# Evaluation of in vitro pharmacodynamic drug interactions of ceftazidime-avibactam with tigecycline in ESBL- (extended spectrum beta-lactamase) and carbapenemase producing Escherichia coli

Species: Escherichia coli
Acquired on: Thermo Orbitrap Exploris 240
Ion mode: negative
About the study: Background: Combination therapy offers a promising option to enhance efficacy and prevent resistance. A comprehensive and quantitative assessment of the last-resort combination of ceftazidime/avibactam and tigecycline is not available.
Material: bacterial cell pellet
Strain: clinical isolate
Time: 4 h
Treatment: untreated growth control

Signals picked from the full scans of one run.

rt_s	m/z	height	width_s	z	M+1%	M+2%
49	81.5011	8.9e5	4	-	-	-
49	299.2593	8.8e5	6	-	-	-
49	211.1705	8.6e5	6	-	-	-
49	717.4710	7.3e5	6	1	43	-
49	83.0585	7.0e5	6	-	-	-
49	665.4398	5.7e5	4	1	40	-
49	79.9438	4.2e5	5	-	-	-
49	84.6158	3.0e5	5	-	-	-
49	83.1699	2.8e5	5	-	-	-
49	317.1971	2.7e5	7	-	-	-
49	81.6126	2.4e5	4	-	-	-
49	375.2030	2.0e5	8	-	-	-
49	309.1535	1.8e5	4	-	-	-
49	80.0553	1.7e5	3	-	-	-
49	299.2230	1.2e5	6	-	-	-
50	269.2124	1.1e6	5	1	16	-
50	679.4552	7.6e5	4	1	37	-
50	283.2281	4.3e5	7	-	-	-
50	287.1867	2.9e5	7	-	-	-
50	261.1497	2.7e5	5	-	-	-
50	313.2388	2.5e5	9	-	-	-
50	253.1811	2.4e5	6	-	-	-
50	285.2438	2.2e5	5	-	-	-
50	763.5130	1.6e5	4	-	-	-
50	291.1450	1.6e5	4	-	-	-
50	85.9491	1.5e5	6	-	-	-
50	82.8345	1.4e5	5	-	-	-
50	335.1718	1.1e5	4	-	-	-
50	293.2123	1.0e5	4	-	-	-
50	127.0766	8.2e4	4	-	-	-
51	255.1968	1.1e6	4	1	19	-
51	101.0609	8.3e5	25	-	-	-
51	271.2280	8.0e5	4	-	-	-
51	257.1397	6.8e5	4	-	-	-
51	251.1290	3.3e5	6	-	-	-
51	297.1708	3.3e5	5	-	-	-
51	247.1916	2.6e5	5	-	-	-
51	421.2453	2.4e5	7	-	-	-
51	95.0503	2.4e5	6	-	-	-
51	283.1917	2.1e5	6	-	-	-
51	333.1561	1.7e5	4	-	-	-
51	271.1554	1.6e5	9	-	-	-
51	313.2024	1.6e5	4	-	-	-
51	435.2972	1.3e5	2	-	-	-
51	299.1865	1.3e5	4	-	-	-
51	847.4421	9.7e4	9	-	-	-
51	333.2075	9.5e4	5	-	-	-
51	195.1392	1.1e6	5	1	12	-
51	113.0610	1.1e6	5	-	-	-
51	99.0453	4.1e5	8	-	-	-
51	241.1811	3.6e5	4	-	-	-
51	97.0660	3.3e5	4	-	-	-
51	379.1980	2.7e5	6	-	-	-
51	289.1659	2.3e5	6	-	-	-
51	111.0453	2.3e5	5	-	-	-
51	303.1450	2.3e5	4	-	-	-
51	282.0985	2.0e5	4	-	-	-
51	279.0907	1.8e5	3	-	-	-
51	321.1920	1.7e5	5	-	-	-
51	377.2188	1.6e5	5	-	-	-
51	317.2126	1.5e5	4	-	-	-
51	87.0088	1.5e5	7	-	-	-
51	331.1766	1.3e5	6	-	-	-
51	279.1604	1.1e5	4	-	-	-
51	209.0855	9.4e4	3	-	-	-
52	155.0716	1.1e6	5	-	-	-
52	183.1392	7.0e5	6	-	-	-
52	277.1446	6.0e5	2	-	-	-
52	241.1083	4.3e5	4	-	-	-
52	305.1609	4.2e5	5	-	-	-
52	298.0248	4.2e5	3	-	-	-
52	363.2029	4.1e5	6	-	-	-
52	321.1556	3.2e5	4	-	-	-
52	257.2124	3.1e5	4	-	-	-
52	229.1810	3.1e5	4	-	-	-
52	285.1345	2.9e5	4	-	-	-
52	317.1607	2.6e5	9	-	-	-
52	259.1552	2.5e5	6	-	-	-
52	303.1815	2.1e5	8	-	-	-
52	243.1239	2.0e5	6	-	-	-
52	137.0610	1.9e5	4	-	-	-
52	305.1972	1.8e5	7	-	-	-
52	183.0220	1.8e5	3	-	-	-
52	315.1968	1.6e5	3	-	-	-
52	121.0297	1.6e5	22	-	-	-
52	275.1502	1.5e5	6	-	-	-
52	207.1392	1.4e5	4	-	-	-
52	139.0766	1.2e5	4	-	-	-
52	277.1807	1.2e5	4	-	-	-
52	391.1982	1.0e5	2	-	-	-
52	303.2181	9.7e4	3	-	-	-
52	231.1604	8.3e4	4	-	-	-
52	247.1552	7.5e4	4	-	-	-
52	743.5423	1.2e6	11	1	29	-
52	269.1396	6.9e5	3	-	-	-
52	243.1967	6.8e5	3	-	-	-
52	236.1055	6.4e5	3	-	-	-
52	169.1236	5.9e5	4	-	-	-
52	78.0572	3.7e5	3	-	-	-
52	227.1655	3.6e5	4	-	-	-
52	701.4950	3.3e5	8	-	-	-
52	229.1447	2.8e5	5	-	-	-
52	281.1760	2.8e5	4	-	-	-
52	307.1553	2.3e5	3	-	-	-
52	719.5290	1.9e5	9	-	-	-
52	223.7986	1.6e5	9	-	-	-
52	407.2657	1.5e5	5	-	-	-
52	267.0719	1.4e5	3	-	-	-
52	329.1529	1.4e5	3	-	-	-
52	211.0978	1.4e5	4	-	-	-
52	245.1396	1.3e5	7	-	-	-
52	273.1347	1.2e5	6	-	-	-
52	339.1818	9.9e4	3	-	-	-
52	235.1342	8.1e4	4	-	-	-
53	253.1447	2.1e6	3	1	13	-
53	143.1079	1.4e6	3	-	-	-
53	249.1134	1.4e6	3	-	-	-
53	209.1549	9.8e5	4	1	15	-
53	464.2787	9.6e5	3	1	23	-
53	509.2886	9.3e5	3	1	23	-
53	213.1498	8.4e5	4	1	16	-
53	450.2631	8.3e5	3	-	-	-
53	242.1763	8.0e5	3	-	-	-
53	483.2733	7.8e5	2	1	20	-
53	155.1080	4.6e5	3	-	-	-
53	263.1289	3.3e5	3	-	-	-
53	686.4760	3.1e5	9	1	43	-
53	481.2574	2.7e5	3	-	-	-
53	495.2728	2.6e5	3	-	-	-
53	201.1134	2.5e5	3	-	-	-
53	173.1185	2.4e5	3	-	-	-
53	215.1654	2.4e5	5	-	-	-
53	219.1029	2.2e5	2	-	-	-
53	187.1341	2.2e5	3	-	-	-
53	186.1137	2.2e5	4	-	-	-
53	201.1498	2.0e5	3	-	-	-
53	266.0745	1.8e5	3	-	-	-
53	275.1403	1.5e5	3	-	-	-
53	136.8633	1.4e5	4	-	-	-
53	409.2366	1.3e5	3	-	-	-
53	265.1811	1.2e5	3	-	-	-
53	261.1344	1.2e5	6	-	-	-
53	243.1603	1.2e5	5	-	-	-
53	285.2073	9.6e4	4	-	-	-
53	215.1291	8.6e4	3	-	-	-
53	247.1188	8.2e4	4	-	-	-
54	478.2942	1.0e6	3	-	-	-
54	171.1029	6.0e5	3	-	-	-
54	185.1185	2.2e5	4	-	-	-
54	313.0999	9.2e4	3	-	-	-
54	197.0820	7.4e4	6	-	-	-
54	306.0767	1.5e5	9	-	-	-
54	133.9919	1.0e5	6	-	-	-
55	674.4762	1.2e6	8	1	38	-
55	700.4916	4.9e5	9	-	-	-
55	634.4453	4.6e5	8	1	43	13
55	201.0257	4.4e5	8	1	13	14
55	757.5574	3.0e5	11	1	29	-
55	705.5155	2.9e5	9	-	-	-
55	191.0199	2.6e5	8	-	-	-
55	632.4293	1.3e5	6	1	45	-
55	733.5459	1.2e5	6	-	-	-
55	80.9478	8.6e4	4	-	-	-
56	718.5294	8.3e5	10	-	-	-
56	676.4925	6.7e5	9	1	46	14
56	79.6146	2.3e5	5	-	-	-
56	76.4999	2.0e5	9	-	-	-
56	78.1687	2.0e5	8	-	-	-
56	102.0562	9.6e4	11	-	-	-
56	73.6093	9.5e4	6	-	-	-
56	79.7260	8.0e4	3	-	-	-
56	141.0171	9.9e5	8	-	-	-
56	660.4608	8.6e5	8	1	41	-
56	648.4607	3.0e5	7	1	36	-
56	745.5578	1.2e5	8	-	-	-
56	115.0402	8.6e4	20	-	-	-
57	78.0573	7.0e5	7	-	-	-
57	756.5541	6.1e5	12	-	-	-
57	217.0032	1.0e5	6	-	-	-
58	134.8948	1.0e6	6	-	-	-
59	89.0245	2.6e5	43	-	-	-
60	744.5515	1.4e5	4	-	-	-
61	134.8948	1.2e6	6	-	-	-
61	135.8949	1.4e5	19	-	-	-
61	136.8633	1.2e5	7	-	-	-
61	129.0559	2.9e5	7	-	-	-
63	136.8918	3.7e5	19	-	-	-
63	239.1291	1.6e5	3	-	-	-
63	136.8633	1.2e5	5	-	-	-
64	242.1763	3.9e5	3	-	-	-
64	390.1808	8.2e4	3	-	-	-
64	340.1882	3.2e5	5	1	17	-
64	376.1651	3.1e5	4	1	18	27
64	171.8319	1.3e5	3	-	-	-
64	403.1839	1.0e5	3	-	-	-
64	251.0594	9.8e4	13	-	-	-
64	354.2040	7.8e4	3	-	-	-
66	134.8948	1.2e6	8	-	-	-
66	249.1359	1.0e5	15	-	-	-
67	83.0252	6.6e5	3	-	-	-
